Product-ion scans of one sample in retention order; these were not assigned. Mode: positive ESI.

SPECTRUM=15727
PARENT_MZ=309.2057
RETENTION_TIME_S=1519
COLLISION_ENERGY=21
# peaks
72.5882 94,
111.0382 100,
121.4387 97,
239.7262 98

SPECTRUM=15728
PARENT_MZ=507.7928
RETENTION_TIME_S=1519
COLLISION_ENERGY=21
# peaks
56.9027 86,
98.0602 82,
141.8957 86,
150.0261 94,
364.4241 89,
421.8313 98,
460.9503 100

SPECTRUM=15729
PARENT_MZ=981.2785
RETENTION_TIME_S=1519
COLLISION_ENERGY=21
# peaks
119.9496 77,
140.1298 68,
181.8241 81,
218.9364 80,
221.1202 77,
274.9916 76,
455.8005 73,
696.1307 79,
981.2789 100

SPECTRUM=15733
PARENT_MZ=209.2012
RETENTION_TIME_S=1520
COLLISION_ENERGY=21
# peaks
47.9944 2,
79.0716 2,
159.1576 2,
191.1788 3,
209.2011 100

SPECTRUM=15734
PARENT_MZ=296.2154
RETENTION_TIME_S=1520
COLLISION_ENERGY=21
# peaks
84.9233 6,
90.9767 19,
115.9980 7,
125.1075 31,
166.8712 6,
203.0855 43,
203.7734 8,
207.1856 46,
208.2513 7,
208.8802 7,
296.2155 100

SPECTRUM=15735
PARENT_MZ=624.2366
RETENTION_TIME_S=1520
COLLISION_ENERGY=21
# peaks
79.9077 15,
203.0852 100,
221.0848 22,
239.0956 23,
295.1035 18,
299.0628 18,
357.1347 14,
549.6541 14,
584.4247 15,
624.2349 60

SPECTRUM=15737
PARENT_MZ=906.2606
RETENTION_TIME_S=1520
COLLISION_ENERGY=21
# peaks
125.1286 14,
203.0854 100,
207.1674 13,
238.8837 14,
281.0508 19,
341.8099 15,
355.0702 32,
355.1854 16,
376.3665 15,
429.0888 32,
442.7394 14,
463.8983 18,
632.1826 15,
709.9500 15,
906.2643 72

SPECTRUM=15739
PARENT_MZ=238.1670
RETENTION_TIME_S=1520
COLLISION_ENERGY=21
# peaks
83.0721 7,
131.0855 18,
131.1507 6,
132.0889 25,
217.7766 7,
238.1673 100

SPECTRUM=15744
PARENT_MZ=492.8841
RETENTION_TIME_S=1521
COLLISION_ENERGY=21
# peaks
74.0895 19,
102.1278 100,
138.1420 20,
143.1403 19,
170.9337 21,
180.1868 19,
468.3205 20,
492.8843 24

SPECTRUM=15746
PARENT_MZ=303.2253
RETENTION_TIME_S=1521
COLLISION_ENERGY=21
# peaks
52.1091 39,
55.5004 51,
55.8446 39,
64.6296 46,
72.7450 35,
81.5477 41,
83.5592 38,
95.3798 36,
102.1279 100,
103.7178 37,
104.0740 40,
104.5482 38,
108.2991 39,
111.7796 38,
127.2210 38,
266.3047 35

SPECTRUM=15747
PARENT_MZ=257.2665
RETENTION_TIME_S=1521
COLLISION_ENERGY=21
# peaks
54.0169 7,
195.0127 9,
203.0853 48,
257.2666 100

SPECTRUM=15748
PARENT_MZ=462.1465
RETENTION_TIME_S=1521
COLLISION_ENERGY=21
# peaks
168.9398 15,
203.0863 100,
402.0842 21,
427.2947 15

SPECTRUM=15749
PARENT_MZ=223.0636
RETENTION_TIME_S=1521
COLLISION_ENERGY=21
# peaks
56.9414 20,
86.1035 21,
149.0234 23,
166.0151 20,
223.0639 100

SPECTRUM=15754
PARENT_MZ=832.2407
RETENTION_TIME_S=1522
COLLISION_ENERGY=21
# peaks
220.1062 5,
221.0851 8,
239.0954 8,
281.0524 9,
299.0622 16,
319.1414 5,
355.0702 55,
394.3445 5,
396.9349 7,
415.0376 9,
440.0629 5,
724.4285 6,
832.2404 100

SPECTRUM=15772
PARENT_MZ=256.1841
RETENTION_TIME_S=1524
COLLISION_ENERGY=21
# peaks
54.9099 2,
59.0508 2,
81.1026 2,
125.9349 2,
147.1327 2,
194.0094 16,
202.0780 12,
256.1842 100

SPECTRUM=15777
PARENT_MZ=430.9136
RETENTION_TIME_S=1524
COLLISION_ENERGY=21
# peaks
98.9841 22,
101.9827 15,
106.8505 14,
124.0423 16,
158.9641 43,
174.9838 16,
202.0781 100,
203.0852 17,
246.9987 14

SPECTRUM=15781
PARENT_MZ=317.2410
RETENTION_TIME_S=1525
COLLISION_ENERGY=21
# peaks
102.1278 100,
110.9535 31,
112.0500 36,
124.9318 34,
131.0069 31,
143.0290 28

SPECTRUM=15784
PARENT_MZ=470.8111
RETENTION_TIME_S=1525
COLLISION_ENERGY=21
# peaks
69.0435 13,
77.0373 13,
99.9047 15,
151.8480 14,
162.0129 16,
169.0539 16,
203.0859 100,
283.0132 14,
399.3662 14

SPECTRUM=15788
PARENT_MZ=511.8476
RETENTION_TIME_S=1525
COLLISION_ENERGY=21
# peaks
69.9771 15,
95.9602 17,
97.0187 17,
144.9013 18,
203.0854 100,
285.0888 16

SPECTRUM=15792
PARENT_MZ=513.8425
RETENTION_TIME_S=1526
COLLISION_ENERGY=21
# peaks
90.9269 91,
183.2133 100,
219.0201 86,
241.2176 88,
289.7537 90

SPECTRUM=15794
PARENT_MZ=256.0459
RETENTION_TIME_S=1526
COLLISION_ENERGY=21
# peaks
194.0092 54,
256.0455 100

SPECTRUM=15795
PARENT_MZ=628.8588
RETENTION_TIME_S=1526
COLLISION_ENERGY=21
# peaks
68.0920 16,
203.0853 100,
219.9084 20,
497.2097 19,
610.3610 20,
620.8235 18

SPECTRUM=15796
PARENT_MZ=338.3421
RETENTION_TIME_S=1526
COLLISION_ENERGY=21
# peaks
67.9017 19,
67.9876 26,
79.0512 20,
87.9571 21,
302.9834 22,
338.3401 100

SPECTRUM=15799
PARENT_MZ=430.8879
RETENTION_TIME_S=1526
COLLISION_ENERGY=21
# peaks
60.0347 18,
63.9340 14,
156.0965 16,
158.9639 44,
192.2246 16,
203.0851 100

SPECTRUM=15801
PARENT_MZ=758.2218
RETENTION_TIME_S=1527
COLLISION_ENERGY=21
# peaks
91.0575 4,
146.8201 3,
149.0448 9,
167.0554 6,
173.0963 3,
203.0853 18,
221.0846 8,
225.0422 5,
239.0948 8,
281.0512 9,
299.0618 37,
355.0702 10,
359.0278 17,
415.0374 16,
429.0891 11,
503.1064 10,
704.2877 3,
758.2211 100

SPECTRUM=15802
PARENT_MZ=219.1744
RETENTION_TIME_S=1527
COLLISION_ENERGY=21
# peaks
203.0849 41,
219.1742 100

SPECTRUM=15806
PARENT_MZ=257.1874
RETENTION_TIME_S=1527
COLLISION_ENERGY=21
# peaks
76.8906 11,
203.0857 55,
257.1871 100

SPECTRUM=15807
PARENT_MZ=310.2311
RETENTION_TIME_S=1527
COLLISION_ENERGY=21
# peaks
82.9453 17,
125.1075 18,
128.9261 16,
203.0859 91,
207.1855 55,
226.8401 16,
228.8159 18,
268.7320 19,
310.2305 100

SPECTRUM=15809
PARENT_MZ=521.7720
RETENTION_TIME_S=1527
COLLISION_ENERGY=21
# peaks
113.1298 96,
134.1422 96,
201.1938 86,
206.2306 97,
246.9886 91,
330.8402 100,
428.9855 94

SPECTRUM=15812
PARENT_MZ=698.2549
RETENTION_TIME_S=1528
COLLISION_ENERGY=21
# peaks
96.0219 16,
203.0859 100,
221.0844 60,
239.0953 39,
295.1037 31,
369.1214 20,
399.0790 17,
441.7631 16,
698.2561 94

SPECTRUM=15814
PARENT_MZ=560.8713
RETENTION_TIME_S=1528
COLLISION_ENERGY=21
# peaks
203.0858 100,
258.1429 13,
279.9853 13,
523.0432 15

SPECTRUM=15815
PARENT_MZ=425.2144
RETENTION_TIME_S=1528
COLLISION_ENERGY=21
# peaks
96.0840 26,
158.9640 100,
216.9353 27,
251.2429 29,
387.6744 27,
425.2148 96

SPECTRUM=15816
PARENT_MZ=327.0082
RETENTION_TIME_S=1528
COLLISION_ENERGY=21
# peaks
50.9913 18,
52.9634 17,
79.9540 19,
98.9845 21,
170.1862 19,
203.0853 100

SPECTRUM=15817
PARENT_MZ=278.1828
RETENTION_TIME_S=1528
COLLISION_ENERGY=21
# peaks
64.9941 22,
87.9898 22,
117.1046 21,
124.0005 27,
149.0230 27,
268.3052 24,
278.1834 100

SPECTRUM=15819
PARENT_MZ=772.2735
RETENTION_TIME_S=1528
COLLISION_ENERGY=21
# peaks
133.9373 13,
155.0910 16,
203.0852 100,
239.0950 18,
381.2894 16,
537.4458 16,
665.9454 19,
772.2722 36

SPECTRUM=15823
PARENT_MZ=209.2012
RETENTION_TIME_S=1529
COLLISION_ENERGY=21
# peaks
47.0739 2,
48.9262 2,
51.0183 2,
96.8815 2,
161.1916 2,
183.0521 2,
190.1896 2,
209.2011 100

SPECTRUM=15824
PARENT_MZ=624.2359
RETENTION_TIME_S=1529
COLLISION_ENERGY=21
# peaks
127.1720 45,
199.1362 38,
221.0844 100,
239.0944 64,
436.4543 39,
540.2908 40,
624.2383 61

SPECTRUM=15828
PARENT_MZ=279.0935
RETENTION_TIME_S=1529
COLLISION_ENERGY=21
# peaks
52.9831 13,
57.0699 16,
77.1008 12,
120.9050 12,
136.8849 12,
149.0232 100,
161.0303 12,
167.0335 22,
203.0858 87,
279.0924 60

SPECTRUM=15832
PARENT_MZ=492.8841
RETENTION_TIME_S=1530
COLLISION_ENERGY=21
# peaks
102.1277 100,
128.8916 25,
158.9640 58,
441.3946 23,
460.8690 23,
492.8858 27

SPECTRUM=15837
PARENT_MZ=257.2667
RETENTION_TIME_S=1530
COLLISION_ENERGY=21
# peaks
102.1246 7,
103.9533 7,
108.1129 7,
202.0888 13,
257.2666 100

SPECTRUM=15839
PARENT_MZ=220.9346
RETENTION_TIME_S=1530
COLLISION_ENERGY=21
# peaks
90.9767 100,
103.9435 39,
210.9780 38

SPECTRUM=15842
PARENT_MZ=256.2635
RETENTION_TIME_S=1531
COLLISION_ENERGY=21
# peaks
122.9280 2,
145.0195 1,
146.1676 1,
157.9414 1,
164.8737 1,
183.1042 1,
194.0093 11,
195.0121 2,
203.0850 7,
207.8208 1,
234.1129 2,
256.2634 100

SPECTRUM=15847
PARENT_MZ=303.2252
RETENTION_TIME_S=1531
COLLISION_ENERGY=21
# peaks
55.9908 28,
90.8749 26,
102.1278 100,
131.1515 27,
197.9385 30,
237.1339 26,
289.1622 35

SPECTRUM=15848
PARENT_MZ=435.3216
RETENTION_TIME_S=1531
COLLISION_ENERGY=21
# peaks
52.9220 94,
374.8800 88,
400.4799 100

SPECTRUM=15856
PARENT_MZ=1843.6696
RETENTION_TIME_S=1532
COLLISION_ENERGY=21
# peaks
187.6761 77,
334.5721 85,
365.0090 73,
697.8299 78,
1208.5569 100,
1326.6791 99,
1478.5833 92,
1509.4293 88

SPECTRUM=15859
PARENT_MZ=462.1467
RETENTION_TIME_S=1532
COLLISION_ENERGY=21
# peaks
119.8450 82,
132.0234 81,
174.9435 77,
250.0044 82,
313.8573 100

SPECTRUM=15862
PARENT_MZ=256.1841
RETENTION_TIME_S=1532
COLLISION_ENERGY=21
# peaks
57.0783 1,
79.0189 2,
107.9739 2,
125.1074 2,
147.8597 2,
194.0096 12,
200.9845 2,
203.9316 2,
256.1841 100

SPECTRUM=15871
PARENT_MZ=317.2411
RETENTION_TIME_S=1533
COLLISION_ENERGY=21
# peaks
102.1277 100,
220.9243 44,
291.1174 41

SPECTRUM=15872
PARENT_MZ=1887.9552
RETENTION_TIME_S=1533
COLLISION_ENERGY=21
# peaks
183.8011 14,
203.0852 100,
228.3182 15,
250.5004 13,
367.7725 14,
382.3269 15,
439.2210 14,
563.8680 15,
598.3171 16,
872.1702 15,
974.8076 14,
996.1879 14,
1295.3186 16,
1435.3501 19,
1769.4777 16

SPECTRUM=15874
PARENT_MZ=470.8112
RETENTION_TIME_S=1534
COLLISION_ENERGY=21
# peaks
203.0854 100,
343.6616 12,
350.4276 11,
467.2484 11

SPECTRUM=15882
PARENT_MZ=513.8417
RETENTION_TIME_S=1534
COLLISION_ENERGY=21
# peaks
204.0143 85,
257.8382 93,
350.1359 74,
404.8498 81,
464.8792 81,
475.2208 100

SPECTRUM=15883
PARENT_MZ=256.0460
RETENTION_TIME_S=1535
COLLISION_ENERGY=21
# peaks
104.8485 11,
110.8607 12,
193.8061 10,
194.0092 97,
203.0851 65,
256.0457 100

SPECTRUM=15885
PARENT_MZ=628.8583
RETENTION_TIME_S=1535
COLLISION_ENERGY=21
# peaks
105.1163 23,
120.0654 23,
125.9856 20,
184.0311 23,
202.0776 100,
205.8823 23,
229.7377 23,
238.2119 23,
255.7516 22

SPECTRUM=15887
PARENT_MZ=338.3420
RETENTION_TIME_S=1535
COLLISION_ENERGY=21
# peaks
51.9110 13,
202.0776 100,
203.0844 15,
338.3418 77

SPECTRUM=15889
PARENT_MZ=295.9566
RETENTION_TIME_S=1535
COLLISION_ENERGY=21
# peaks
90.9767 43,
118.8844 13,
125.1072 31,
125.8721 12,
130.8969 13,
167.0329 13,
172.0549 13,
202.0775 100,
203.0849 20,
207.1856 100,
221.1162 18,
246.1598 13,
295.9570 16

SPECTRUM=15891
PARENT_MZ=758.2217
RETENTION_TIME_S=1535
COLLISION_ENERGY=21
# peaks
149.0451 7,
167.0556 5,
202.0776 12,
203.0846 3,
221.0847 6,
225.0424 6,
239.0949 6,
281.0518 9,
299.0620 28,
341.0171 4,
344.9760 4,
355.0704 14,
359.0287 18,
415.0363 12,
429.0885 15,
503.1058 13,
641.6718 3,
758.2219 100

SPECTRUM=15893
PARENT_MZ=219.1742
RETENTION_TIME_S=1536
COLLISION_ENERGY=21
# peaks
50.9787 6,
53.0080 6,
53.0227 6,
69.9769 7,
87.0120 6,
127.1313 6,
202.0671 7,
202.0777 34,
219.1743 100

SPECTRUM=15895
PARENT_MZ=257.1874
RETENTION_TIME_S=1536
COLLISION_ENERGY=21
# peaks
168.9178 13,
195.0124 14,
202.0777 100,
203.0854 24,
257.1880 98

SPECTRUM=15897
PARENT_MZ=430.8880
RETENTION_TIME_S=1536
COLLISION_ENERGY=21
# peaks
67.0010 18,
72.1008 15,
97.1213 16,
98.9843 30,
119.8668 17,
148.8207 16,
158.9646 52,
172.0114 19,
202.0773 100,
203.0836 18,
206.8227 19,
316.7118 16,
390.8551 18

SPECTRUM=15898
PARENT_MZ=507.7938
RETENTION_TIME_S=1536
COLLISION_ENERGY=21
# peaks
65.8905 22,
112.9121 25,
123.0481 22,
132.9232 28,
184.9598 20,
202.0776 100,
203.0831 30,
241.9497 24,
282.7725 33,
324.1368 29,
421.4591 23,
427.7249 22

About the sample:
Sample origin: Homo sapiens; human cytomegalovirus
Instrument: Thermo Orbitrap Exploris 240
Treatment: HCMV infection with vehicle (water)
Time: 72 hours post infection
Strain: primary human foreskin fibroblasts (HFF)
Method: positive mode, reversed phase C18
Material: cultured primary fibroblast cells
Run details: sample source: Primary human fibroblast cells (HFF)
Data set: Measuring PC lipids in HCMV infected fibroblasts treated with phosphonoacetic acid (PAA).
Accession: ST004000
